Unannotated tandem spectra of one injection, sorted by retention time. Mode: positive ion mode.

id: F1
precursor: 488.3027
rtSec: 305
|MZ|abundance|
|:-:|:-:|
|110.075|6|
|160.092|1|
|168.107|3|
|178.103|29|
|179.106|4|
|180.107|11|
|184.114|7|
|196.114|100|
|197.117|10|
|345.156|1|
|488.303|17|

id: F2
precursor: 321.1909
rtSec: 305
|MZ|abundance|
|:-:|:-:|
|106.070|1|
|107.077|3|
|108.085|73|
|109.089|5|
|122.100|5|
|126.094|26|
|127.100|2|
|132.084|4|
|134.063|1|
|134.099|7|
|135.105|2|
|136.080|76|
|137.083|7|
|138.097|2|
|150.096|100|
|151.099|9|
|166.092|2|
|168.107|64|
|169.109|12|
|178.092|39|
|179.093|4|
|180.106|4|
|183.071|2|
|194.124|4|
|196.102|21|
|197.107|3|
|220.138|2|
|233.171|11|
|261.168|8|
|270.150|1|
|275.181|9|
|276.184|2|
|285.169|2|
|293.198|2|
|303.183|4|
|304.181|1|

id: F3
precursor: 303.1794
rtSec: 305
|MZ|abundance|
|:-:|:-:|
|95.087|5|
|108.084|10|
|110.102|5|
|120.086|23|
|121.069|4|
|121.092|7|
|124.080|15|
|133.110|6|
|134.099|8|
|138.094|23|
|139.097|5|
|145.105|5|
|148.048|5|
|148.081|4|
|150.092|6|
|162.096|21|
|166.091|11|
|167.097|8|
|168.108|5|
|180.107|100|
|181.112|20|
|186.137|5|
|194.101|5|
|203.161|6|
|205.172|5|
|210.119|5|
|214.125|5|
|217.175|7|
|218.120|5|
|225.105|4|
|231.130|10|
|245.171|17|
|257.129|5|
|258.131|4|
|260.164|5|
|285.166|5|

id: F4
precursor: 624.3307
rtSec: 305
|MZ|abundance|
|:-:|:-:|
|142.091|25|
|148.079|33|
|164.077|10|
|166.091|31|
|168.105|13|
|180.107|60|
|257.170|11|
|263.146|11|
|273.166|13|
|289.162|18|
|291.181|11|
|298.143|10|
|299.147|14|
|305.194|27|
|311.150|14|
|313.164|43|
|314.170|30|
|315.166|16|
|339.145|48|
|340.149|26|
|341.163|12|
|440.233|15|
|452.234|14|
|454.247|100|
|455.252|40|
|456.251|14|
|464.219|9|
|466.211|15|
|480.224|33|
|481.235|19|
|482.240|17|
|579.333|13|
|587.307|11|
|605.317|40|
|606.315|20|
|622.046|40|

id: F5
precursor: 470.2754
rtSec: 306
|MZ|abundance|
|:-:|:-:|
|120.084|1|
|124.079|2|
|126.094|6|
|166.090|12|
|167.093|2|
|178.089|2|
|180.105|7|
|194.084|3|
|271.148|2|
|272.156|4|
|285.166|4|
|286.171|1|
|303.175|3|
|327.178|2|
|330.168|2|
|344.180|8|
|345.189|100|
|346.191|23|
|347.192|4|
|470.276|55|

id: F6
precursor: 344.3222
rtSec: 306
|MZ|abundance|
|:-:|:-:|
|132.096|4|
|143.087|5|
|144.086|5|
|149.089|6|
|154.049|4|
|156.175|4|
|157.103|5|
|159.091|4|
|162.133|4|
|163.077|12|
|164.080|5|
|168.100|4|
|170.158|6|
|174.187|7|
|180.105|5|
|184.210|7|
|186.152|6|
|188.169|10|
|195.052|5|
|202.085|5|
|202.220|7|
|209.086|5|
|209.111|4|
|215.101|5|
|215.134|4|
|216.199|9|
|236.112|4|
|242.074|4|
|255.120|5|
|260.166|4|
|272.124|4|
|280.227|4|
|299.109|4|
|327.141|4|
|342.309|6|
|344.322|100|

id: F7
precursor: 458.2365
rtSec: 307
|MZ|abundance|
|:-:|:-:|
|107.051|36|
|133.066|30|
|134.067|25|
|142.125|27|
|146.098|27|
|150.056|42|
|150.096|28|
|159.094|27|
|166.089|39|
|168.066|30|
|168.104|27|
|175.114|29|
|180.105|100|
|181.109|27|
|192.103|36|
|194.120|37|
|227.144|25|
|229.090|54|
|252.081|29|
|255.177|28|
|257.087|40|
|258.092|26|
|277.119|27|
|283.152|26|
|285.115|26|
|295.073|57|
|313.083|37|
|317.159|30|
|325.139|40|
|330.188|25|
|331.189|29|
|333.153|39|
|334.158|27|
|351.192|31|
|381.232|39|
|456.209|27|

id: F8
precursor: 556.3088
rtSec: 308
|MZ|abundance|
|:-:|:-:|
|120.082|6|
|123.046|3|
|126.094|4|
|150.094|6|
|155.072|3|
|157.136|4|
|159.092|4|
|164.072|7|
|165.080|4|
|166.089|8|
|168.103|14|
|180.103|19|
|181.106|4|
|194.118|3|
|199.185|3|
|213.162|6|
|225.138|3|
|229.159|4|
|246.095|3|
|251.107|4|
|252.102|3|
|263.138|3|
|264.122|4|
|265.134|9|
|271.150|4|
|305.188|6|
|326.134|4|
|331.168|15|
|364.202|3|
|396.231|5|
|431.222|5|
|456.256|7|
|457.252|3|
|553.317|3|
|554.292|8|
|556.309|100|

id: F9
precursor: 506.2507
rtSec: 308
|MZ|abundance|
|:-:|:-:|
|105.069|2|
|114.104|2|
|120.082|2|
|126.093|3|
|130.066|2|
|136.079|2|
|136.115|2|
|142.049|2|
|156.060|15|
|157.061|2|
|162.095|2|
|168.104|3|
|180.103|58|
|181.108|7|
|182.116|3|
|194.120|2|
|201.123|3|
|202.067|100|
|203.068|11|
|204.063|4|
|205.056|2|
|206.087|3|
|210.124|2|
|216.076|2|
|226.077|2|
|288.150|2|
|297.119|2|
|303.165|2|
|305.192|4|
|332.172|2|
|361.179|3|
|365.215|2|
|381.154|2|
|385.157|2|
|486.261|3|
|504.269|4|

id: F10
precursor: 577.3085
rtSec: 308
|MZ|abundance|
|:-:|:-:|
|110.072|21|
|120.084|24|
|126.097|16|
|127.095|16|
|166.088|28|
|168.104|26|
|180.102|100|
|181.104|17|
|189.124|21|
|192.100|18|
|213.126|14|
|244.099|18|
|263.144|33|
|265.088|15|
|269.157|17|
|274.091|21|
|285.129|14|
|286.085|16|
|317.184|15|
|329.146|14|
|330.160|17|
|344.159|21|
|363.116|14|
|372.097|14|
|373.172|15|
|391.191|15|
|395.168|18|
|414.194|15|
|419.197|15|
|439.242|14|
|453.200|24|
|464.214|15|
|534.275|15|
|575.281|15|
|575.335|19|
|577.301|18|

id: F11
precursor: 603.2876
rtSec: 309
|MZ|abundance|
|:-:|:-:|
|126.096|14|
|150.091|22|
|155.072|14|
|156.074|11|
|166.089|34|
|168.102|24|
|180.102|100|
|181.103|18|
|192.099|13|
|193.103|12|
|197.124|12|
|209.092|11|
|225.134|12|
|234.144|11|
|237.104|11|
|287.103|13|
|298.113|41|
|300.108|15|
|300.152|11|
|301.074|12|
|301.154|16|
|303.173|13|
|304.135|13|
|306.185|12|
|308.166|11|
|313.122|13|
|361.147|11|
|404.208|13|
|405.218|12|
|463.189|11|
|476.184|11|
|477.185|11|
|481.276|23|
|600.331|12|
|601.260|13|
|601.350|13|

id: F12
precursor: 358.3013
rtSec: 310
|MZ|abundance|
|:-:|:-:|
|105.072|4|
|120.084|3|
|131.082|3|
|135.079|3|
|139.046|4|
|145.102|4|
|150.089|3|
|151.046|5|
|155.088|3|
|159.086|3|
|164.118|3|
|180.102|8|
|186.158|3|
|188.167|13|
|198.059|3|
|198.100|4|
|199.106|3|
|203.038|3|
|215.113|3|
|216.197|8|
|220.107|4|
|221.125|4|
|222.137|3|
|241.111|4|
|255.106|3|
|258.145|3|
|260.130|4|
|267.081|3|
|273.158|4|
|295.077|5|
|299.177|3|
|308.129|3|
|324.137|3|
|329.193|3|
|341.189|4|
|358.301|100|

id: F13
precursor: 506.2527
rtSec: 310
|MZ|abundance|
|:-:|:-:|
|105.072|1|
|110.069|1|
|120.083|2|
|126.091|4|
|130.087|1|
|149.099|1|
|156.062|17|
|158.059|1|
|166.090|2|
|168.064|1|
|168.103|2|
|180.105|39|
|181.108|4|
|188.075|1|
|199.105|1|
|202.068|100|
|203.070|10|
|203.106|1|
|204.064|4|
|210.127|3|
|211.130|3|
|217.161|1|
|232.093|1|
|257.087|1|
|264.136|1|
|305.196|2|
|319.152|1|
|335.167|1|
|342.142|2|
|343.141|1|
|354.161|1|
|361.142|2|
|488.340|2|
|489.358|1|
|490.356|2|
|504.275|2|

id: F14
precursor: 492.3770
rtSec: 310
|MZ|abundance|
|:-:|:-:|
|100.078|2|
|107.086|2|
|120.083|5|
|122.099|2|
|126.095|2|
|128.073|9|
|129.076|2|
|131.086|2|
|140.108|2|
|147.115|2|
|161.135|2|
|166.089|2|
|168.104|4|
|169.108|2|
|178.087|2|
|179.103|2|
|180.104|11|
|181.103|2|
|184.076|9|
|196.109|4|
|219.154|2|
|247.151|2|
|261.171|2|
|264.124|2|
|275.174|2|
|281.229|2|
|299.243|4|
|300.240|2|
|331.130|2|
|338.129|2|
|456.353|2|
|474.367|100|
|474.445|3|
|475.369|35|
|476.377|5|
|492.375|2|

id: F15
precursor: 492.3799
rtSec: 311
|MZ|abundance|
|:-:|:-:|
|100.082|4|
|120.084|13|
|121.068|6|
|121.085|6|
|126.093|4|
|128.074|7|
|153.056|5|
|154.088|4|
|156.108|6|
|157.063|6|
|157.106|6|
|164.075|6|
|166.087|5|
|168.105|14|
|169.106|5|
|173.135|5|
|178.094|5|
|180.107|36|
|181.109|5|
|184.076|6|
|185.168|4|
|196.111|6|
|197.117|6|
|202.089|4|
|219.152|6|
|245.199|5|
|262.135|5|
|267.134|4|
|299.242|9|
|306.178|5|
|346.165|5|
|365.163|4|
|474.368|100|
|475.372|47|
|476.375|10|
|492.378|6|

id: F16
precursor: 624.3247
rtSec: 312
|MZ|abundance|
|:-:|:-:|
|142.090|16|
|148.078|21|
|164.074|26|
|166.088|33|
|180.105|52|
|257.176|24|
|287.145|25|
|297.130|17|
|299.143|43|
|311.145|52|
|312.150|34|
|313.160|28|
|314.166|38|
|315.136|18|
|338.130|26|
|339.140|100|
|340.145|78|
|341.154|17|
|343.174|18|
|359.164|24|
|440.227|21|
|452.229|50|
|453.231|30|
|454.237|27|
|466.242|54|
|467.250|34|
|480.221|33|
|481.228|24|
|482.241|18|
|587.294|21|
|591.331|20|
|603.294|21|
|604.291|25|
|605.310|55|
|606.311|27|
|622.044|60|

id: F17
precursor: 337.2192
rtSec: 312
|MZ|abundance|
|:-:|:-:|
|120.085|8|
|122.099|40|
|123.043|7|
|123.105|7|
|124.121|7|
|126.094|10|
|130.065|6|
|133.106|6|
|134.100|42|
|135.103|7|
|136.078|23|
|138.094|11|
|148.116|8|
|150.094|22|
|152.109|100|
|153.114|10|
|164.073|12|
|177.111|6|
|182.065|6|
|182.121|23|
|191.096|6|
|192.109|6|
|194.121|79|
|195.123|10|
|196.121|6|
|208.094|6|
|210.118|56|
|211.119|11|
|212.133|59|
|247.189|8|
|259.186|9|
|269.107|6|
|277.197|6|
|290.102|7|
|319.207|7|
|337.215|8|

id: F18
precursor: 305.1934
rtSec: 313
|MZ|abundance|
|:-:|:-:|
|91.057|17|
|97.031|6|
|108.083|12|
|120.083|16|
|121.093|7|
|123.071|7|
|123.127|6|
|124.079|13|
|126.096|6|
|134.093|6|
|138.096|25|
|139.090|6|
|146.098|5|
|147.084|9|
|148.081|6|
|160.075|6|
|162.095|7|
|163.100|6|
|164.075|7|
|166.087|7|
|173.096|5|
|177.133|5|
|180.106|100|
|181.107|16|
|183.125|5|
|206.081|6|
|213.115|5|
|214.184|27|
|217.078|6|
|220.137|9|
|245.122|5|
|245.170|19|
|255.101|5|
|263.091|7|
|279.049|5|
|286.149|5|

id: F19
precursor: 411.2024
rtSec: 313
|MZ|abundance|
|:-:|:-:|
|107.089|2|
|108.054|2|
|117.073|9|
|118.068|17|
|119.087|3|
|130.071|7|
|131.076|6|
|132.081|4|
|133.065|3|
|134.101|2|
|138.070|2|
|144.085|5|
|146.099|11|
|152.073|3|
|162.096|4|
|164.074|16|
|165.076|5|
|166.089|4|
|168.106|3|
|172.116|2|
|178.092|4|
|180.106|18|
|188.078|3|
|190.091|84|
|191.093|10|
|193.097|2|
|235.113|4|
|236.103|2|
|260.141|3|
|305.175|2|
|317.215|2|
|351.180|100|
|352.183|20|
|353.187|3|
|396.159|3|
|411.203|14|

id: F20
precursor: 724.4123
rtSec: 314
|MZ|abundance|
|:-:|:-:|
|116.073|1|
|120.085|2|
|126.094|1|
|134.101|1|
|136.078|1|
|160.078|1|
|166.087|2|
|180.106|6|
|260.137|1|
|293.193|1|
|303.176|3|
|305.191|1|
|307.136|4|
|308.143|1|
|309.150|3|
|345.192|3|
|381.168|1|
|432.224|1|
|456.223|1|
|470.280|3|
|472.211|1|
|472.219|2|
|473.228|3|
|474.235|31|
|475.240|10|
|476.241|1|
|595.363|2|
|597.314|2|
|598.315|1|
|599.253|1|
|599.325|69|
|600.325|25|
|601.323|9|
|721.413|1|
|722.398|4|
|724.412|100|

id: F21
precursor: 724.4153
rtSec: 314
|MZ|abundance|
|:-:|:-:|
|108.084|1|
|120.085|1|
|126.094|1|
|155.075|1|
|160.079|1|
|166.088|2|
|178.089|2|
|180.107|5|
|210.114|1|
|233.170|1|
|303.180|2|
|305.193|2|
|307.138|6|
|309.095|1|
|309.154|3|
|312.146|1|
|327.178|1|
|345.188|2|
|414.225|1|
|420.246|1|
|452.260|2|
|470.280|3|
|471.277|1|
|472.213|1|
|473.235|2|
|474.240|30|
|475.241|8|
|476.241|1|
|581.316|2|
|582.313|1|
|599.328|66|
|600.330|27|
|601.334|5|
|722.309|1|
|722.394|2|
|724.415|100|

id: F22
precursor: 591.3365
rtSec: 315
|MZ|abundance|
|:-:|:-:|
|127.047|4|
|129.105|5|
|130.075|5|
|166.088|6|
|168.107|5|
|180.108|37|
|194.124|4|
|213.160|4|
|253.182|5|
|255.152|4|
|271.153|10|
|272.160|28|
|273.163|7|
|283.146|4|
|285.133|5|
|285.165|7|
|297.168|48|
|298.122|5|
|298.176|100|
|299.178|22|
|300.150|4|
|316.127|6|
|343.175|28|
|344.182|13|
|345.189|7|
|421.245|9|
|422.249|7|
|423.266|8|
|465.231|4|
|466.249|65|
|467.252|26|
|468.254|8|
|470.277|9|
|589.205|4|
|589.320|8|
|591.339|91|

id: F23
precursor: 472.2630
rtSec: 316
|MZ|abundance|
|:-:|:-:|
|108.049|1|
|124.080|4|
|138.097|1|
|166.092|2|
|168.072|7|
|169.073|1|
|180.109|100|
|181.112|11|
|182.111|1|
|303.182|18|
|304.184|4|
|345.195|1|
|347.173|17|
|348.178|4|
|472.262|1|

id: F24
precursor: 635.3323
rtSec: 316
|MZ|abundance|
|:-:|:-:|
|108.084|1|
|126.099|1|
|180.108|4|
|313.082|2|
|329.166|1|
|331.139|1|
|343.142|32|
|344.145|5|
|344.185|11|
|345.191|4|
|359.134|1|
|450.219|2|
|464.234|1|
|469.275|2|
|470.275|1|
|492.229|2|
|493.234|2|
|509.239|1|
|510.245|100|
|511.246|30|
|511.341|2|
|512.251|9|
|513.259|1|
|633.240|1|
|635.333|34|

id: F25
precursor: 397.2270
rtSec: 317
|MZ|abundance|
|:-:|:-:|
|107.054|24|
|119.090|4|
|126.095|6|
|133.068|4|
|133.106|4|
|136.081|8|
|138.097|16|
|145.106|5|
|148.081|10|
|151.047|5|
|152.074|8|
|155.077|4|
|166.092|100|
|167.094|10|
|169.107|4|
|173.100|4|
|178.092|4|
|180.107|5|
|186.099|5|
|190.090|9|
|194.127|6|
|198.099|8|
|221.119|5|
|231.157|25|
|232.160|4|
|254.189|6|
|257.053|4|
|258.123|9|
|259.122|6|
|272.139|41|
|273.142|7|
|273.171|9|
|277.219|5|
|291.181|23|
|292.182|4|
|351.182|11|

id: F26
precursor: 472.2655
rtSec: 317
|MZ|abundance|
|:-:|:-:|
|108.050|1|
|108.084|1|
|120.086|1|
|124.081|5|
|138.097|1|
|139.043|1|
|166.093|2|
|168.073|8|
|168.108|4|
|180.110|100|
|181.112|12|
|182.111|1|
|293.198|1|
|303.184|15|
|304.187|3|
|345.199|2|
|347.175|15|
|348.178|3|
|472.265|1|

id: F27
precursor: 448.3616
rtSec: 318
|MZ|abundance|
|:-:|:-:|
|100.080|3|
|121.105|1|
|128.076|11|
|129.079|1|
|140.114|2|
|147.123|1|
|158.125|1|
|160.102|1|
|161.137|3|
|166.092|1|
|168.110|2|
|180.110|1|
|255.221|3|
|271.213|1|
|273.234|4|
|325.170|1|
|368.293|2|
|369.299|1|
|386.302|1|
|412.338|1|
|413.337|1|
|428.329|2|
|430.350|100|
|430.443|2|
|431.354|30|
|432.355|5|
|446.329|2|

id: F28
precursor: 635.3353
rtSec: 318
|MZ|abundance|
|:-:|:-:|
|126.098|3|
|168.109|3|
|180.110|12|
|181.112|3|
|224.098|3|
|245.133|2|
|262.130|2|
|303.185|4|
|305.204|2|
|313.085|6|
|322.136|2|
|330.163|2|
|331.174|2|
|333.152|2|
|341.162|2|
|343.145|32|
|344.145|7|
|344.187|26|
|345.154|4|
|345.192|7|
|347.176|2|
|371.147|3|
|406.226|2|
|450.214|3|
|466.244|3|
|469.278|8|
|470.276|2|
|492.230|4|
|509.247|7|
|510.245|100|
|511.249|29|
|512.257|8|
|513.255|5|
|579.218|2|
|617.329|3|
|635.334|37|

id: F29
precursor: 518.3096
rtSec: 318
|MZ|abundance|
|:-:|:-:|
|101.061|5|
|124.079|8|
|126.097|6|
|157.141|4|
|166.093|26|
|168.110|9|
|180.109|43|
|181.111|9|
|196.106|6|
|210.121|7|
|213.135|6|
|215.132|5|
|216.085|5|
|258.123|4|
|271.151|6|
|274.145|7|
|275.147|6|
|276.131|6|
|297.169|4|
|301.168|5|
|302.174|5|
|303.184|16|
|315.184|9|
|357.195|18|
|358.201|7|
|374.202|11|
|375.208|91|
|376.210|19|
|377.213|5|
|398.359|12|
|399.359|5|
|500.297|100|
|501.300|35|
|502.307|7|
|516.276|4|
|518.314|12|

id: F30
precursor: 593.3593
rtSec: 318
|MZ|abundance|
|:-:|:-:|
|166.094|2|
|180.110|2|
|271.155|2|
|285.172|2|
|301.169|2|
|325.168|1|
|343.180|52|
|344.188|100|
|345.193|32|
|346.196|5|
|466.253|2|
|467.261|1|
|468.270|30|
|469.276|21|
|470.284|13|
|471.287|2|
|591.343|3|
|593.360|52|

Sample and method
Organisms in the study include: Homo sapiens, Rattus norvegicus
Instrument: maXis
Preparation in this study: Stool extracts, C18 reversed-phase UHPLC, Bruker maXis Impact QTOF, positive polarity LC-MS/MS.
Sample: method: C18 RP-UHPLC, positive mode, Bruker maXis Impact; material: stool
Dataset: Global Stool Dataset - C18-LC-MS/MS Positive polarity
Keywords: Stool
